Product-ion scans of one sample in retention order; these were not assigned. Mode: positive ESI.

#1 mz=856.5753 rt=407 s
main peaks, >10%: 856.5760; 673.5087; 797.5174; 184.0735
other peaks, <10%: 797.4885; 786.5881; 673.5399; 651.5135; 834.5775; 786.6057; 146.9819; 166.0676; 834.6035

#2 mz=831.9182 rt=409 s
main peaks, >10%: 811.5990; 810.5982; 184.0728
other peaks, <10%: 786.6089; 185.0790

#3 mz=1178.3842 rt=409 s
main peaks, >10%: 786.5982; 810.5964; 760.5840; 184.0720; 811.5894
other peaks, <10%: 787.5964; 758.5799; 788.6196

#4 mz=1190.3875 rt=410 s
main peaks, >10%: 810.5981; 760.5809; 786.5944; 808.5746; 1190.3813; 184.0717
other peaks, <10%: 811.5938; 787.6042; 812.6000; 784.6017; 809.5917; 788.6122; 774.6067; 834.5792; 784.5632; 808.6182; 807.9762; 758.5735

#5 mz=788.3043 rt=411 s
main peaks, >10%: 184.0727; 185.0757
other peaks, <10%: 124.9996; 86.0976; 186.0776; 785.0653

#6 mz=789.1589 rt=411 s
main peaks, >10%: 184.0728; 185.0757; 186.0771
other peaks, <10%: 124.9993; 786.0652

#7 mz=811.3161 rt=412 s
main peaks, >10%: 184.0729
other peaks, <10%: 185.0758; 124.9996; 808.9894; 807.9924; 86.0977

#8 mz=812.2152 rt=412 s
main peaks, >10%: 184.0730; 185.0759
other peaks, <10%: 124.9997; 808.9923; 86.0975

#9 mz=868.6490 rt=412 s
main peaks, >10%: 810.5986; 184.0721; 868.6527
other peaks, <10%: 811.5902; 810.6522

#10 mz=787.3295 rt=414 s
main peaks, >10%: 184.0728
other peaks, <10%: 185.0755; 125.0000; 86.0977; 784.0695; 785.0659; 524.3664

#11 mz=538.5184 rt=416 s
main peaks, >10%: 283.0479; 505.1057; 281.0507; 521.1353; 520.5065; 417.0332; 264.2659; 282.0504; 328.9620; 299.0615; 301.0582; 147.0660; 343.0155; 326.9668; 149.0430; 538.5209; 415.0388
other peaks, <10%: 416.0353; 327.9636; 223.0752; 149.0600; 221.0831

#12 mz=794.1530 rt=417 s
main peaks, >10%: 652.5353
other peaks, <10%: 184.0725; 651.5321; 786.5966; 653.5397; 760.5783

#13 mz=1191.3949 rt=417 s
main peaks, >10%: 786.5973; 810.5981; 787.6024; 808.5756
other peaks, <10%: 774.5951; 775.5958; 184.0729; 809.5818; 788.6036

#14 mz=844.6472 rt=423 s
main peaks, >10%: 786.5993; 184.0732; 659.5902
other peaks, <10%: 659.6149; 782.4836; 784.5090

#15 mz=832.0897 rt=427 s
main peaks, >10%: 832.0872; 528.3427; 506.3516; 184.0713; 812.6163; 773.6189; 629.5408
other peaks, <10%: 507.3651; 791.4930; 185.0744; 467.3619; 810.5916; 792.4875; 689.9498; 547.3109; 828.5670; 813.6644; 744.5688; 630.5740; 828.5975; 506.2769; 529.3504

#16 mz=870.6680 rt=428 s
main peaks, >10%: 812.6093; 870.6584; 184.0726

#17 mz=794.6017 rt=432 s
main peaks, >10%: 794.5967; 653.5461; 184.0723

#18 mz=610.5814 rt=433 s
main peaks, >10%: 575.4879; 312.2569; 610.5864; 338.2728; 593.4940; 355.0735; 337.2695
other peaks, <10%: 574.4807; 339.2793; 311.2565; 264.2420; 59.0645

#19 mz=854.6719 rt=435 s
main peaks, >10%: 796.6179; 854.6697; 184.0732; 789.6113
other peaks, <10%: 794.6306; 185.0779

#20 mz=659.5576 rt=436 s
main peaks, >10%: 338.2749; 337.2723; 642.5197; 362.2777; 361.2682; 288.2392; 624.5045; 175.1503; 287.2309; 642.4878
other peaks, <10%: 270.2323; 95.0890; 189.1603; 641.5074; 201.1641; 269.2188; 133.1088; 81.0700; 185.1315; 93.0666; 203.1813; 263.2315

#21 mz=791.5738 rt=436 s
main peaks, >10%: 184.0731; 185.0759; 186.0774
other peaks, <10%: 789.0653

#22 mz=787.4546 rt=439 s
main peaks, >10%: 184.0731; 185.0758
other peaks, <10%: 579.5289; 186.0770; 125.0002

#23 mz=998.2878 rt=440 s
main peaks, >10%: 998.2843; 371.1020; 429.0872; 355.0720; 963.2380; 503.1069
other peaks, <10%: 445.1224; 281.0510; 741.2106; 725.1644; 341.0205; 359.0299; 299.0682; 266.9931

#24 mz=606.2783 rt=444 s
main peaks, >10%: 279.1126; 335.1761; 336.1802; 280.1173; 223.0509; 271.2043; 550.2549; 272.2076; 297.1219; 224.0548; 215.1430; 494.1834; 241.0618; 549.2549; 361.0936
other peaks, <10%: 344.0870; 243.1772; 216.1484; 298.1274; 418.1633; 343.0893; 604.3876

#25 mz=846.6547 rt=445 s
main peaks, >10%: 788.6096; 184.0735
other peaks, <10%: 787.5651; 829.2637

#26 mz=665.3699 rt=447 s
main peaks, >10%: 567.2588; 665.3689; 623.3171; 361.1014
other peaks, <10%: 417.1619; 567.2842

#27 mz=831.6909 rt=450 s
main peaks, >10%: 831.6873; 184.0726; 773.6458
other peaks, <10%: 813.6920; 690.5679; 124.9984

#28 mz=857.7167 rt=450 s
main peaks, >10%: 799.6580; 184.0726
other peaks, <10%: 857.7245; 797.6528; 797.6251; 797.4551

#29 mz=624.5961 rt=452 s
main peaks, >10%: 624.6001; 589.5226; 589.4888; 59.0611; 327.2762; 607.5227
other peaks, <10%: 588.4929; 174.1387

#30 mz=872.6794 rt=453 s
main peaks, >10%: 814.6265; 184.0724
other peaks, <10%: 687.6329; 813.5620; 219.1734; 814.6960; 813.5910; 785.6396

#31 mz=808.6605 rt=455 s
main peaks, >10%: 790.6494; 184.0725; 628.6014; 262.2515; 610.5933; 625.5154; 264.2675; 749.4958
other peaks, <10%: 646.6165; 612.5988; 750.6118; 805.9633; 598.5909; 749.5148; 749.5278; 773.6272; 625.5444; 603.5345; 736.5634; 667.5699

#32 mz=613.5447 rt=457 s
main peaks, >10%: 358.0658; 357.0659; 356.0728; 578.5062; 355.0742; 613.5380; 577.4980; 314.2695; 283.0473; 315.2791; 282.0472; 339.2778; 221.0857; 268.9987; 222.0920; 284.0482; 342.2930; 580.1241; 418.0348; 340.2926; 337.2672
other peaks, <10%: 403.9890

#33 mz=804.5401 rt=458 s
main peaks, >10%: 184.0741; 804.5496; 745.4735; 413.2686; 621.4854; 746.6028; 414.2661; 787.6579; 787.6738; 185.0768
other peaks, <10%: 734.6097; 124.9983; 802.0424; 800.7001; 772.6163; 745.6080; 146.9843; 396.1953

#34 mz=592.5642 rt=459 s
main peaks, >10%: 574.5590; 262.2535; 592.5643; 574.5322
other peaks, <10%: 556.5483; 250.2489

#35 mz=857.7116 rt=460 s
main peaks, >10%: 799.6569; 857.7044; 184.0705

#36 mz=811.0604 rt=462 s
main peaks, >10%: 751.5743; 627.5841; 184.0725; 626.5848
other peaks, <10%: 750.5632; 626.5533; 146.9835; 648.6201; 808.0648; 750.6005; 605.5933

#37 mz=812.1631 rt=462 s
main peaks, >10%: 184.0723; 809.6544; 787.6713; 628.5901; 788.6661; 809.6316; 751.5728; 750.5792; 776.6005; 752.5699; 752.6014; 626.6066
other peaks, <10%: 752.5825; 776.5742; 146.9816; 812.1667; 810.6384; 787.7075; 125.0037; 166.0588; 788.7238

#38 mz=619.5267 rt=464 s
main peaks, >10%: 619.5193; 601.4983; 545.4833; 339.2854
other peaks, <10%: 429.4054; 601.5227

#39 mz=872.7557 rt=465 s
main peaks, >10%: 814.6815; 184.0725; 813.5712
other peaks, <10%: 813.6763; 689.5764; 185.0762

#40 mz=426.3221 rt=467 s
main peaks, >10%: 417.3087; 162.9488; 417.8130; 264.2750

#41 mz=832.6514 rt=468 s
main peaks, >10%: 832.6506; 774.6335
other peaks, <10%: 184.0720; 691.5977; 630.6182; 803.1185; 612.6044; 649.5150; 670.6287; 773.4953; 773.5234; 792.5463; 634.6204; 652.6238; 766.5406; 517.8500; 813.6905; 814.6858; 386.2756; 389.3043; 829.9902; 446.3352

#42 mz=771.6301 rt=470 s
main peaks, >10%: 771.6301; 630.6105; 612.6006; 753.6227; 753.6492
other peaks, <10%: 184.0737; 630.5612; 630.6530; 630.6453; 264.2718

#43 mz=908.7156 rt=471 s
main peaks, >10%: 850.6608; 908.7209; 184.0727

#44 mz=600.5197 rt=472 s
main peaks, >10%: 600.5110; 383.3115; 439.3672; 565.4996; 495.4209; 355.2980
other peaks, <10%: 411.3547; 327.2413; 355.2788

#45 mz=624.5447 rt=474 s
main peaks, >10%: 589.5134; 325.2725; 624.5518; 339.2844; 327.2852
other peaks, <10%: 337.2737; 251.2355; 163.1483; 337.2834; 184.0739

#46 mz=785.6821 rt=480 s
main peaks, >10%: 767.6556; 184.0728; 605.6037; 587.5969; 264.2688
other peaks, <10%: 265.2714; 644.6189; 623.6117; 604.5989; 185.0756; 236.2377; 588.6022; 750.6083; 586.5742; 575.5815; 237.2443

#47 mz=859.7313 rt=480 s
main peaks, >10%: 801.6799; 859.7198; 184.0727

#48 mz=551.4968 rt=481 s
main peaks, >10%: 551.4945
other peaks, <10%: 203.1443; 239.2356; 139.1124; 283.2067; 133.0655

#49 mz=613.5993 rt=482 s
main peaks, >10%: 578.5196; 340.2926; 313.2737; 314.2772; 339.2895
other peaks, <10%: 596.5305; 577.5166

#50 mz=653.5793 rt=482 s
main peaks, >10%: 653.5766; 59.0631; 635.6210

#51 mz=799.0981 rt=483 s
main peaks, >10%: 780.6521; 391.2846; 549.4838; 618.6067; 184.0712; 278.2823; 149.0233; 439.3351; 465.3614; 618.6349; 493.3916; 763.6552; 467.3674; 167.0301; 600.6049; 465.3414; 467.3781; 636.6188; 279.1577; 525.4389; 577.5195
other peaks, <10%: 602.5964

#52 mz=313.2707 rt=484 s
main peaks, >10%: 313.2736; 91.0555; 149.0238
other peaks, <10%: 257.2427; 205.0868; 57.0388; 57.0743; 296.2564; 239.2417; 71.0866; 67.0608; 83.0923

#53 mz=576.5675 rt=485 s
main peaks, >10%: 576.5706; 236.2390; 558.5488; 264.2656
other peaks, <10%: 254.2400

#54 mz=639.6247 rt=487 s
main peaks, >10%: 604.5349; 340.2921; 339.2885
other peaks, <10%: 622.5433; 603.5306

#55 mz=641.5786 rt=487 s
main peaks, >10%: 606.5403; 340.2920; 341.2970; 641.5772; 342.2992; 605.5339; 339.2891; 604.5384
other peaks, <10%: 624.5482; 343.3168

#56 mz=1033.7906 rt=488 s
main peaks, >10%: 643.5226; 413.2642; 1033.7933

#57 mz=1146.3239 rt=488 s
main peaks, >10%: 1146.3173; 355.0670; 371.0991; 445.1179; 835.6732; 1111.2992; 429.0883
other peaks, <10%: 835.1650; 341.0158; 500.4454; 836.1760; 281.0497; 643.5329; 503.1172; 503.0922; 221.0864; 526.4678; 1142.7469; 633.6330; 593.1695; 285.0121; 519.1421

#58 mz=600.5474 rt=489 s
main peaks, >10%: 565.5064; 327.2857; 383.3157; 299.2550; 383.2875; 313.2612; 313.2811
other peaks, <10%: 565.5308; 439.3549

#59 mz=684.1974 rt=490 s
main peaks, >10%: 684.1982; 429.0861; 341.0168; 355.0721
other peaks, <10%: 359.0290; 221.0835; 281.0510; 400.9790; 474.9894; 225.0409; 295.1013; 489.0529; 73.0481; 207.0301; 266.9998; 324.9849; 682.0276; 149.0436; 415.0409; 147.0651; 401.0001; 299.0575

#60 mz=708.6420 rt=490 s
main peaks, >10%: 88.1131; 708.6463; 667.2201; 663.4581
other peaks, <10%: 602.5555; 88.0754; 337.2794; 690.4941; 321.2360; 691.4606; 593.5002; 593.5499; 602.5763; 602.6022; 495.2746

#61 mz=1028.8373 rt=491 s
main peaks, >10%: 603.5291; 391.2835; 638.5724; 339.2866; 1028.8495
other peaks, <10%: 149.0222; 341.3030; 621.5604; 838.6790; 279.1601; 337.2762; 261.1439; 601.5911; 1011.7424

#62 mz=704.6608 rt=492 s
main peaks, >10%: 704.6620; 184.0714; 59.0634
other peaks, <10%: 628.5911; 589.5516; 686.5702; 281.0502; 442.2956; 431.0827; 373.1052; 357.0789; 185.0761; 429.0828; 343.0201; 342.0190; 445.1213; 283.0464; 280.2610; 447.1170; 372.0969; 355.0609; 337.2696

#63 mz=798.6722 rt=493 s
main peaks, >10%: 780.6649; 798.6740; 618.6164; 391.2824; 264.2674; 600.6024
other peaks, <10%: 636.6228; 149.0229; 250.2517; 279.1599; 282.2757; 602.6164; 184.0726; 167.0347

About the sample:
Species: Homo sapiens
Sample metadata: time: visit 3; clinical group: metabolic syndrome; material: plasma
Project: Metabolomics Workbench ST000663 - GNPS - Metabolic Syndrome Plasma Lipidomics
